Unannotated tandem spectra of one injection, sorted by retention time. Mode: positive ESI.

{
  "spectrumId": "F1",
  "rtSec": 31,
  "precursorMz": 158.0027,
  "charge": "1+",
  "mz_values": [78.9976, 97.0080, 106.9922, 125.0026, 158.0028],
  "intensity_values": [24, 56, 94, 100, 3]
}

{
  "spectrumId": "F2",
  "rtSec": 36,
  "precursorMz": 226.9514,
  "mz_values": [93.0704, 95.0496, 109.0650, 123.0806, 136.0761, 149.0599, 150.0914, 157.0978, 167.0702, 167.1177, 168.1021, 181.0989, 181.1332, 182.1180, 195.1133, 209.0938, 209.1272, 210.1133],
  "intensity_values": [50, 39, 43, 44, 44, 46, 47, 69, 37, 39, 49, 49, 42, 36, 52, 44, 100, 43]
}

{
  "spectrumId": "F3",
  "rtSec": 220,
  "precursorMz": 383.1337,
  "mz_values": [189.0912, 213.0911, 227.1068, 231.1013, 255.1020, 273.1129, 301.1081, 301.1442, 319.1190, 337.1319, 347.1136, 348.1108, 348.1479, 365.1224, 365.1667, 366.1144, 366.1624, 383.1322],
  "intensity_values": [43, 45, 62, 53, 43, 70, 66, 43, 66, 61, 79, 54, 47, 100, 43, 50, 65, 69]
}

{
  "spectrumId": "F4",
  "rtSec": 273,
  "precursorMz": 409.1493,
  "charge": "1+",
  "mz_values": [185.0960, 215.1065, 225.1272, 227.1073, 239.1069, 241.1220, 243.1008, 257.1167, 281.1180, 285.1128, 299.1282, 317.1392, 327.1234, 345.1350, 363.1465, 373.1257, 391.1374, 409.1476],
  "intensity_values": [33, 31, 34, 31, 36, 34, 33, 35, 35, 38, 50, 34, 47, 71, 44, 56, 81, 100]
}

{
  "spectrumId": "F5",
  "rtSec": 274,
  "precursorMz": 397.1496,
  "mz_values": [187.1120, 227.1070, 229.1224, 241.1228, 245.1169, 273.1128, 287.1286, 315.1232, 315.1593, 319.1192, 333.1345, 351.1430, 361.1286, 362.1252, 379.1365, 380.1325, 380.1758, 397.1455],
  "intensity_values": [45, 60, 47, 56, 58, 61, 70, 92, 46, 47, 100, 60, 80, 68, 97, 71, 47, 55]
}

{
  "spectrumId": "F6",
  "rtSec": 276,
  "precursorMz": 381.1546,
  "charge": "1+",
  "mz_values": [211.1120, 215.1069, 229.1224, 243.1013, 243.1376, 253.1230, 257.1169, 271.1333, 275.1283, 289.1445, 299.1283, 303.1240, 317.1393, 335.1505, 345.1342, 363.1469, 364.1404, 381.1594],
  "intensity_values": [37, 40, 49, 35, 38, 36, 53, 66, 41, 35, 72, 37, 100, 56, 66, 90, 54, 93]
}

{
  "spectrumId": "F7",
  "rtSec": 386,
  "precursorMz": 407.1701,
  "mz_values": [213.1281, 225.1279, 241.1224, 255.1383, 297.1492, 301.1438, 315.1597, 325.1434, 325.1803, 329.1382, 343.1540, 343.1911, 361.1642, 371.1457, 371.1878, 389.1537, 389.1971, 407.1671],
  "intensity_values": [28, 26, 31, 34, 32, 28, 30, 35, 29, 28, 44, 30, 34, 33, 31, 49, 38, 100]
}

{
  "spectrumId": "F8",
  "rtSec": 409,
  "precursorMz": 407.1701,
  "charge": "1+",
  "mz_values": [119.0860, 145.1014, 159.1169, 171.1170, 241.1227, 255.1377, 283.1326, 301.1436, 325.1798, 329.1385, 343.1539, 343.1905, 361.1635, 371.1446, 371.1889, 389.1535, 389.2045, 407.1669],
  "intensity_values": [26, 24, 26, 27, 29, 31, 25, 25, 34, 35, 24, 36, 27, 29, 34, 54, 32, 100]
}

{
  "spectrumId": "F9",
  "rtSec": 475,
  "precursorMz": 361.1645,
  "mz_values": [171.1175, 183.1159, 209.1326, 241.1227, 255.1373, 269.1541, 283.1331, 283.1696, 297.1514, 297.1845, 301.1434, 315.1589, 315.1960, 325.1480, 325.1803, 343.1536, 343.1907, 361.1632],
  "intensity_values": [17, 16, 17, 22, 23, 26, 22, 16, 20, 19, 21, 31, 19, 19, 19, 29, 30, 100]
}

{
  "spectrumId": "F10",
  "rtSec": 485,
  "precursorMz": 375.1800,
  "mz_values": [107.0858, 119.0858, 149.0960, 157.1014, 171.1170, 173.0959, 269.1534, 283.1692, 297.1486, 311.1639, 311.2004, 315.1589, 329.1741, 329.2115, 339.1961, 357.1692, 357.2071, 375.1786],
  "intensity_values": [13, 13, 13, 12, 15, 17, 18, 17, 19, 18, 16, 14, 21, 13, 12, 30, 19, 100]
}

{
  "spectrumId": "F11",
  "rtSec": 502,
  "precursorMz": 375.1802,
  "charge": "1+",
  "mz_values": [107.0859, 135.0806, 145.1011, 171.1169, 211.1116, 223.1485, 255.1366, 269.1542, 283.1697, 311.1638, 311.2007, 315.1587, 329.1747, 329.2128, 339.1958, 357.1691, 357.2055, 375.1788],
  "intensity_values": [16, 14, 15, 16, 15, 16, 18, 21, 15, 25, 14, 18, 20, 16, 17, 33, 27, 100]
}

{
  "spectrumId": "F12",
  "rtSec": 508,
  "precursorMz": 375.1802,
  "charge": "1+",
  "mz_values": [119.0861, 145.1013, 159.1171, 199.1120, 223.1482, 241.1225, 251.1443, 255.1388, 269.1536, 283.1699, 297.1489, 311.1649, 329.1759, 339.1596, 343.1540, 357.1700, 357.2068, 375.1788],
  "intensity_values": [18, 18, 14, 15, 17, 18, 16, 17, 17, 20, 15, 23, 21, 17, 15, 36, 22, 100]
}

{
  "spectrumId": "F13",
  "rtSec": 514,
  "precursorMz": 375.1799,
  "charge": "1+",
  "mz_values": [119.0857, 133.1018, 209.1321, 255.1386, 269.1538, 283.1334, 283.1696, 297.1482, 297.1855, 311.1646, 311.2026, 315.1597, 329.1749, 339.1957, 343.1548, 357.1687, 357.2071, 375.1787],
  "intensity_values": [14, 19, 13, 15, 18, 14, 15, 22, 15, 16, 15, 22, 19, 17, 17, 30, 29, 100]
}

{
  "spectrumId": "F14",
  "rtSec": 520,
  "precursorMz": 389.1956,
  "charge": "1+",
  "mz_values": [107.0862, 133.1016, 157.1015, 159.1170, 209.1335, 211.1487, 269.1542, 283.1692, 297.1849, 311.1646, 325.1804, 329.1755, 343.1906, 353.1746, 357.1706, 371.1836, 371.2232, 389.1948],
  "intensity_values": [15, 13, 16, 12, 12, 13, 15, 15, 17, 18, 28, 14, 24, 14, 18, 31, 13, 100]
}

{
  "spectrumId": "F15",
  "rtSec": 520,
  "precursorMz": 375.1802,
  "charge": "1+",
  "mz_values": [93.0704, 119.0860, 157.1015, 159.1171, 227.1431, 269.1533, 283.1700, 297.1487, 311.1637, 311.2006, 315.1597, 329.1750, 329.2111, 339.1580, 339.1965, 357.1676, 357.2069, 375.1784],
  "intensity_values": [13, 16, 13, 13, 12, 17, 16, 20, 13, 13, 12, 22, 13, 14, 13, 29, 24, 100]
}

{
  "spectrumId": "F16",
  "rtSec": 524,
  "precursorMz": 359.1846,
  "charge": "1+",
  "mz_values": [119.0859, 135.0805, 157.1009, 159.1172, 197.1326, 211.1120, 225.1266, 225.1640, 239.1433, 267.1377, 281.1538, 295.1696, 299.1649, 313.1803, 323.1636, 341.1740, 341.2110, 359.1842],
  "intensity_values": [13, 11, 12, 12, 13, 11, 15, 11, 12, 15, 12, 14, 16, 19, 11, 23, 13, 100]
}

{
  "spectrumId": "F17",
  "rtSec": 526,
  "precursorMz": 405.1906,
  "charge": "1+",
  "mz_values": [81.0705, 105.0703, 107.0862, 123.0806, 133.1012, 145.1016, 159.1171, 171.1168, 239.1436, 281.1532, 285.1492, 299.1655, 341.1748, 369.1675, 369.2062, 387.1789, 387.2185, 405.1895],
  "intensity_values": [22, 17, 20, 16, 16, 18, 22, 19, 15, 15, 15, 17, 15, 16, 21, 16, 26, 100]
}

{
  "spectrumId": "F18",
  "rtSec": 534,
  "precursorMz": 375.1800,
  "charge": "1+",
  "mz_values": [159.1170, 161.0971, 169.1014, 171.1168, 173.0962, 187.1117, 255.1380, 297.1496, 297.1852, 311.1637, 311.2010, 329.1751, 339.1581, 339.1953, 343.1535, 357.1681, 357.2064, 375.1781],
  "intensity_values": [16, 14, 16, 17, 15, 14, 15, 17, 18, 20, 16, 21, 18, 18, 21, 19, 33, 100]
}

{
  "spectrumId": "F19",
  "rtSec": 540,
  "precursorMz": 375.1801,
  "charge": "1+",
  "mz_values": [95.0859, 107.0859, 121.1014, 145.1013, 157.1019, 171.1168, 183.1171, 255.1379, 269.1531, 297.1484, 311.1645, 311.2002, 315.1594, 329.1743, 339.1965, 357.1682, 357.2096, 375.1781],
  "intensity_values": [18, 19, 17, 18, 17, 22, 17, 23, 17, 26, 20, 17, 22, 19, 19, 35, 34, 100]
}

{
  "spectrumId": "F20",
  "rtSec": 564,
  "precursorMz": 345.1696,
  "mz_values": [107.0858, 119.0858, 169.1015, 171.1167, 183.1170, 197.1327, 225.1273, 239.1437, 253.1596, 267.1377, 281.1542, 285.1490, 285.1805, 299.1640, 299.2006, 327.1588, 327.1955, 345.1682],
  "intensity_values": [28, 19, 19, 23, 20, 23, 26, 20, 20, 19, 22, 26, 24, 31, 26, 33, 37, 100]
}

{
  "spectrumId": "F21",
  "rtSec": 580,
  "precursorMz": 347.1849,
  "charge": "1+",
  "mz_values": [119.0859, 121.1015, 157.1011, 159.1172, 171.1168, 209.1329, 227.1435, 241.1587, 255.1391, 269.1541, 283.1701, 287.1644, 301.1799, 311.1636, 315.1594, 329.1741, 329.2126, 347.1843],
  "intensity_values": [32, 28, 35, 29, 32, 28, 27, 36, 26, 36, 27, 45, 43, 26, 30, 48, 35, 100]
}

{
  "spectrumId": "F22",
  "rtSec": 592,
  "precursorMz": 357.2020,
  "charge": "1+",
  "mz_values": [81.0704, 95.0862, 107.0861, 119.0857, 121.1016, 131.0861, 133.1015, 157.1016, 159.1173, 171.1169, 184.0973, 209.1328, 223.1481, 297.1490, 297.1850, 311.2006, 339.1963, 357.2053],
  "intensity_values": [13, 17, 14, 23, 13, 13, 14, 16, 13, 15, 18, 14, 13, 14, 19, 19, 27, 100]
}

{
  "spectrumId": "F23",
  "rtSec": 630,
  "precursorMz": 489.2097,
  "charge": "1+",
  "mz_values": [81.0707, 93.0706, 95.0860, 105.0703, 107.0860, 109.1017, 121.1013, 123.0807, 123.1172, 125.0961, 133.1014, 137.0963, 171.1168, 187.1128, 225.1116, 451.2313, 453.2254, 489.2043],
  "intensity_values": [9, 9, 10, 9, 15, 10, 7, 8, 10, 7, 9, 7, 7, 8, 7, 17, 8, 100]
}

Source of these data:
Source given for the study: environmental samples
Instrument: Q Exactive
Preparation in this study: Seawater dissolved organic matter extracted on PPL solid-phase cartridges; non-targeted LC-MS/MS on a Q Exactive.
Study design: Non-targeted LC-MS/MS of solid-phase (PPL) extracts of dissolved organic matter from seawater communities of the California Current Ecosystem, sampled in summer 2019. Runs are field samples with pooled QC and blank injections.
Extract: PPL solid-phase extraction
Setting: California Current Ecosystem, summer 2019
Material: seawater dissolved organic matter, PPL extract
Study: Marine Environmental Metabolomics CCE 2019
